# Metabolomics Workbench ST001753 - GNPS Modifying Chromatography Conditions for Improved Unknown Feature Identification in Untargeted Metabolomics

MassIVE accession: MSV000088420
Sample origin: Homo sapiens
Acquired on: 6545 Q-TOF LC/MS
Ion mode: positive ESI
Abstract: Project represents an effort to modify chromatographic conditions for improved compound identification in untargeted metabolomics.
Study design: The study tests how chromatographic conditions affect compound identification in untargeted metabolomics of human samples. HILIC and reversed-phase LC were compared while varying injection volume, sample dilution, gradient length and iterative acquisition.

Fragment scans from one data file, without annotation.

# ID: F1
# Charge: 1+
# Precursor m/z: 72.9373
m/z (Th);rel_int
41.025;0.14
41.039;0.43
42.035;0.17
42.049;0.03
43.018;0.11
44.049;0.79
45.034;0.67
55.058;0.02
55.934;0.50
56.048;0.09
67.888;0.02
72.937;1.00

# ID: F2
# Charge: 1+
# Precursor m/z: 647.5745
m/z (Th);rel_int
135.114;0.03
161.125;0.01
206.949;0.07
226.944;0.06
239.116;0.03
279.227;0.14
280.231;0.10
280.281;0.01
370.354;0.11
386.935;0.01
407.271;0.05
458.883;0.05
531.136;0.02
579.049;0.01
638.869;0.03
647.569;1.00

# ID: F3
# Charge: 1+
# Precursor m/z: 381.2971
m/z (Th);rel_int
69.066;0.19
71.087;0.33
73.039;0.10
90.978;0.06
97.100;0.11
147.077;0.07
204.956;0.04
232.015;0.06
254.899;0.16
268.038;0.13
268.075;0.01
277.093;0.07
279.128;0.03
286.861;0.04
290.205;0.05
295.202;0.05
349.272;0.02
381.294;1.00

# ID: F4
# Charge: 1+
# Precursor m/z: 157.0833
m/z (Th);rel_int
43.017;0.44
50.953;0.86
50.982;0.03
51.940;0.27
52.948;0.38
56.961;0.06
67.002;0.28
69.019;0.06
83.928;0.83
84.927;0.09
94.943;0.44
94.990;0.03
96.937;1.00
97.941;0.06
141.071;0.32

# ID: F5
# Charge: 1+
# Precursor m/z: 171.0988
m/z (Th);rel_int
69.952;1.00
69.982;0.04
86.942;0.30
93.974;0.42
94.973;0.42

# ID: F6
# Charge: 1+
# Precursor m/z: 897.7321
m/z (Th);rel_int
158.962;0.02
226.951;0.02
295.333;0.01
381.362;0.01
575.489;0.01
589.470;0.01
625.846;0.01
694.537;0.01
744.577;0.01
780.809;0.01
865.951;0.01
897.729;1.00

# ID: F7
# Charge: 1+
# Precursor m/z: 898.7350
m/z (Th);rel_int
40.960;0.02
165.130;0.01
226.949;0.07
338.945;0.01
362.927;0.01
430.913;0.02
470.393;0.02
618.849;0.02
686.598;0.02
749.262;0.01
778.665;0.01
830.553;0.01
831.616;0.01
864.436;0.01
866.164;0.01
889.481;0.01
898.735;1.00

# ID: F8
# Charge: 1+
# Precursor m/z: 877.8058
m/z (Th);rel_int
57.070;0.04
81.072;0.06
111.118;0.04
121.100;0.03
177.160;0.05
222.244;0.04
239.233;0.04
246.228;0.04
263.233;0.06
314.264;0.03
320.272;0.04
341.300;0.07
560.957;0.04
575.501;0.39
576.506;0.75
577.518;0.29
578.521;0.55
579.527;0.23
580.534;0.76
581.535;0.04
582.014;0.03
600.508;0.03
603.531;0.28
604.536;0.94
605.540;0.08
809.577;0.05
860.772;0.06
877.804;1.00

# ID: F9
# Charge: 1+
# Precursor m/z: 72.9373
m/z (Th);rel_int
41.039;0.23
43.017;0.04
44.049;0.10
45.034;0.25
55.934;0.52
55.973;0.01
56.964;0.07
58.517;0.04
72.937;1.00

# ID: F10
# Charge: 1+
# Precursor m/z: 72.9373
m/z (Th);rel_int
41.039;0.47
44.049;0.10
45.033;0.34
55.935;0.56
71.238;0.02
72.937;1.00

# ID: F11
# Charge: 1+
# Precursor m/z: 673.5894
m/z (Th);rel_int
226.950;0.02
243.213;0.05
262.917;0.01
265.924;0.01
305.245;0.15
306.247;0.01
355.270;0.01
440.906;0.01
595.871;0.01
613.989;0.01
673.588;1.00

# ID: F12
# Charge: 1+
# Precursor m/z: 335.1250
m/z (Th);rel_int
46.065;0.22
51.021;0.03
95.083;0.10
173.035;0.23
173.085;0.01
196.885;0.02
212.877;0.03
279.064;0.02
289.230;0.10
303.232;0.08
335.125;1.00

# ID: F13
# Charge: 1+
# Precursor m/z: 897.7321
m/z (Th);rel_int
64.975;0.02
158.963;0.01
226.949;0.06
336.918;0.01
453.871;0.03
572.729;0.01
584.803;0.01
627.532;0.01
652.566;0.01
761.822;0.01
813.640;0.01
830.553;0.01
859.058;0.01
863.930;0.02
878.575;0.02
879.253;0.01
897.729;1.00

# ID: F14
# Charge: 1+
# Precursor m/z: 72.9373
m/z (Th);rel_int
41.039;0.22
42.292;0.02
43.019;0.32
43.053;0.07
44.997;0.22
45.034;1.00
55.934;0.77
56.157;0.05
72.938;0.37

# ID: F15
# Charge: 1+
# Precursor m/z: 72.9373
m/z (Th);rel_int
42.034;0.15
43.018;0.21
44.013;0.07
44.050;0.45
45.034;1.00
45.059;0.02
45.478;0.02
55.935;0.89
56.047;0.04
56.061;0.05
72.937;0.96

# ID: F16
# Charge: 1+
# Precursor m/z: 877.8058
m/z (Th);rel_int
81.069;0.10
83.083;0.07
86.106;0.05
105.053;0.07
111.117;0.03
178.166;0.04
240.239;0.05
263.234;0.08
264.237;0.12
313.269;0.03
398.897;0.04
551.495;0.06
575.503;0.30
576.507;0.68
577.518;0.29
578.522;0.42
579.441;0.06
579.532;0.23
580.536;0.63
581.544;0.16
603.535;0.44
604.534;1.00
605.534;0.13
606.543;0.06
809.594;0.07
857.154;0.05
860.766;0.04
877.802;0.98

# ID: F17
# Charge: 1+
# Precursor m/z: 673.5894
m/z (Th);rel_int
151.147;0.01
305.243;0.11
306.246;0.01
369.353;0.03
673.588;1.00

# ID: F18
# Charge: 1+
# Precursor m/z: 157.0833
m/z (Th);rel_int
52.948;1.00
71.049;0.25
83.061;0.41
83.928;0.38
83.951;0.29
96.938;0.84
98.095;0.41
138.941;0.28

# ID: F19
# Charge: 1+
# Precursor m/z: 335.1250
m/z (Th);rel_int
149.021;0.39
149.070;0.02
173.130;0.30
173.177;0.01
225.054;0.03
243.861;0.31
303.242;0.39
335.121;1.00

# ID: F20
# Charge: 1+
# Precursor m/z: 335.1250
m/z (Th);rel_int
71.086;0.36
81.069;0.07
180.903;0.04
198.016;0.05
226.894;0.52
226.957;0.02
229.135;0.27
335.123;1.00

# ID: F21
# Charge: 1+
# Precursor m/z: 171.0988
m/z (Th);rel_int
45.033;0.23
52.949;0.48
53.938;0.67
53.948;0.50
81.067;0.62
84.936;0.32
93.976;0.37
96.936;0.59
97.942;0.51
98.944;0.11
156.092;1.00
156.132;0.08

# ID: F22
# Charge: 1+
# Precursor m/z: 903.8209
m/z (Th);rel_int
46.066;0.11
69.067;0.02
83.087;0.03
95.083;0.05
603.530;0.42
604.538;1.00
605.538;0.06
886.795;0.04
903.819;0.21

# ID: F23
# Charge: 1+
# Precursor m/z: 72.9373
m/z (Th);rel_int
41.038;0.06
43.017;0.09
45.034;0.30
46.066;0.10
55.935;0.47
56.025;0.02
57.218;0.02
72.937;1.00

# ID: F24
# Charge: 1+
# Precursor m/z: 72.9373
m/z (Th);rel_int
44.013;0.20
44.050;0.23
44.997;0.22
45.034;0.35
45.562;0.04
55.054;0.16
55.072;0.02
55.934;1.00
56.048;0.10
72.937;0.91

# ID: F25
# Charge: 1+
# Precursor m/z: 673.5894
m/z (Th);rel_int
46.066;0.02
161.132;0.01
226.948;0.01
255.190;0.01
305.243;0.16
306.248;0.03
369.336;0.01
454.339;0.01
484.455;0.01
577.820;0.01
592.657;0.01
632.388;0.01
673.587;1.00

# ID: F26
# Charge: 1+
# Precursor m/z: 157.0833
m/z (Th);rel_int
51.939;0.12
52.947;0.28
53.023;0.04
53.949;0.14
70.981;0.30
83.010;0.18
96.937;1.00
96.974;0.03
97.069;0.04
128.063;0.17

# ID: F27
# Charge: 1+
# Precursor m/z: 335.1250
m/z (Th);rel_int
43.017;0.06
64.978;0.12
73.036;0.28
88.975;0.19
90.975;0.11
154.986;0.18
155.034;0.01
169.097;0.07
204.036;0.01
222.902;0.03
223.927;0.10
223.958;0.01
240.893;0.06
246.807;0.03
303.221;0.02
335.125;1.00

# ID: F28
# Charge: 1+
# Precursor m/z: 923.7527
m/z (Th);rel_int
294.939;0.01
360.229;0.01
504.964;0.02
583.868;0.01
634.884;0.01
693.827;0.01
706.316;0.03
719.125;0.01
719.851;0.02
723.313;0.01
787.606;0.02
790.977;0.01
792.014;0.01
795.646;0.02
809.761;0.01
857.762;0.01
865.408;0.02
923.742;1.00

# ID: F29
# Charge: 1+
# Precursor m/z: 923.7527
m/z (Th);rel_int
88.113;0.01
194.200;0.03
226.950;0.01
228.917;0.04
249.245;0.01
430.908;0.03
431.912;0.03
437.821;0.02
542.077;0.01
576.850;0.03
594.514;0.02
650.773;0.01
716.133;0.02
719.609;0.01
832.038;0.01
838.531;0.01
892.522;0.02
906.081;0.01
923.746;1.00

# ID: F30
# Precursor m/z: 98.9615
m/z (Th);rel_int
62.963;0.13
70.065;0.10
70.943;0.30
80.974;1.00

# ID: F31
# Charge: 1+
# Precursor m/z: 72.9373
m/z (Th);rel_int
41.038;0.02
43.018;0.13
45.034;0.39
55.934;0.79
56.145;0.03
58.060;0.06
72.938;1.00

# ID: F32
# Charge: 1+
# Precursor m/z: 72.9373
m/z (Th);rel_int
42.034;0.44
43.018;0.22
44.012;0.19
44.050;0.83
44.073;0.03
45.034;1.00
45.261;0.04
45.330;0.03
55.935;0.50
57.034;0.11
72.937;0.94

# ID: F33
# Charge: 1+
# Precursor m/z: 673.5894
m/z (Th);rel_int
257.223;0.01
259.239;0.02
305.243;0.11
306.245;0.01
369.351;0.01
536.975;0.01
605.965;0.01
610.931;0.01
630.591;0.01
673.586;1.00

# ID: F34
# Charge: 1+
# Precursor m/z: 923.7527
m/z (Th);rel_int
45.015;0.02
147.114;0.01
273.189;0.01
359.006;0.01
455.135;0.01
580.565;0.01
582.867;0.01
611.422;0.01
664.963;0.01
678.969;0.01
719.859;0.01
766.383;0.01
856.578;0.01
923.744;1.00

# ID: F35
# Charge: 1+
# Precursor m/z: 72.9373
m/z (Th);rel_int
41.031;0.03
43.018;0.23
43.156;0.02
44.050;0.42
45.033;0.34
45.053;0.13
55.052;0.04
55.935;0.49
55.957;0.01
56.049;0.04
58.042;0.01
58.427;0.01
59.109;0.02
70.940;0.13
72.937;1.00

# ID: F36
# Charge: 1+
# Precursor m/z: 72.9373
m/z (Th);rel_int
41.038;0.06
43.017;0.05
44.050;0.20
44.079;0.02
45.034;0.51
48.366;0.03
55.935;0.84
56.048;0.07
56.706;0.02
72.937;1.00

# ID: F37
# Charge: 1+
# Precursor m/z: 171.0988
m/z (Th);rel_int
51.938;0.46
52.948;1.00
58.066;0.65
68.934;0.75
68.970;0.06
84.958;0.25
88.977;0.14
93.969;0.35
96.934;0.26
97.939;0.45
97.965;0.04
109.100;0.43
137.964;0.24
140.894;0.37

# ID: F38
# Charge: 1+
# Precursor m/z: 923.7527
m/z (Th);rel_int
453.944;0.01
489.797;0.01
680.870;0.01
687.764;0.01
892.493;0.02
923.746;1.00

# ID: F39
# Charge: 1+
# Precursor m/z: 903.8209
m/z (Th);rel_int
603.533;0.44
604.537;1.00
605.541;0.11
886.792;0.03
903.817;0.45

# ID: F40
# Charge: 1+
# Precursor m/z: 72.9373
m/z (Th);rel_int
41.014;0.07
41.038;0.04
42.034;0.20
42.999;0.05
45.034;1.00
55.935;0.70
57.056;0.08
72.938;0.85

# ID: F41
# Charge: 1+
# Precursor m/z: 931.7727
m/z (Th);rel_int
46.065;0.22
47.069;0.01
95.085;0.01
137.129;0.01
647.496;0.01
732.962;0.01
931.771;1.00

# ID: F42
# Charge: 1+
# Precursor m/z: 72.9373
m/z (Th);rel_int
41.037;0.06
43.017;0.05
43.055;0.07
44.050;0.38
44.077;0.03
44.998;0.10
45.034;0.71
45.059;0.02
45.302;0.02
55.935;0.67
72.937;1.00

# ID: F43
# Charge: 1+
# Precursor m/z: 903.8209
m/z (Th);rel_int
67.055;0.03
226.949;0.03
603.534;0.45
604.537;1.00
605.543;0.10
886.794;0.04
903.816;0.38

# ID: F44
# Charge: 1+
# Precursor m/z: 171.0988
m/z (Th);rel_int
40.970;0.47
57.934;0.22
70.941;0.71
70.989;0.03
91.052;0.39
93.967;0.51
93.992;0.03
94.974;0.28
96.936;1.00
96.970;0.02
97.936;0.55
97.971;0.03

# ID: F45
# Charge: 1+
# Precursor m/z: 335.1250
m/z (Th);rel_int
90.976;0.12
97.024;0.05
155.062;0.12
177.112;0.01
228.903;0.07
261.217;0.07
294.100;0.08
335.121;1.00

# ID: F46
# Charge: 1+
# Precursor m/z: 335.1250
m/z (Th);rel_int
46.066;0.01
90.975;0.22
91.006;0.01
122.979;0.06
226.891;0.04
228.981;0.08
274.144;0.18
289.124;0.10
333.156;0.02
335.124;1.00

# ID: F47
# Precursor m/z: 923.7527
m/z (Th);rel_int
60.023;0.01
362.880;0.01
546.957;0.01
583.869;0.02
651.731;0.01
719.756;0.01
720.870;0.01
756.431;0.01
787.744;0.01
808.572;0.01
868.060;0.01
920.573;0.01
923.746;1.00

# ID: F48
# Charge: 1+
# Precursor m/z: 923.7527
m/z (Th);rel_int
161.034;0.02
216.920;0.01
430.900;0.01
505.416;0.02
558.780;0.02
636.041;0.01
678.972;0.01
688.897;0.01
790.980;0.01
827.099;0.01
855.464;0.01
869.710;0.01
894.404;0.01
923.746;1.00

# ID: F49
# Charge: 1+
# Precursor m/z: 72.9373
m/z (Th);rel_int
41.038;0.04
41.565;0.01
42.034;0.12
43.017;0.06
44.013;0.12
44.050;0.36
45.034;0.53
46.064;0.02
55.935;0.55
56.049;0.03
72.938;1.00

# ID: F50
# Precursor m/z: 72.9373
m/z (Th);rel_int
41.758;0.03
42.033;0.07
43.017;0.03
43.031;0.11
43.914;0.07
45.034;0.41
55.935;0.86
72.937;1.00

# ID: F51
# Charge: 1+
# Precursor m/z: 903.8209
m/z (Th);rel_int
95.083;0.02
265.252;0.03
575.494;0.02
578.518;0.05
602.513;0.04
603.534;0.45
604.537;1.00
605.539;0.08
630.550;0.04
886.793;0.03
892.516;0.02
903.817;0.46
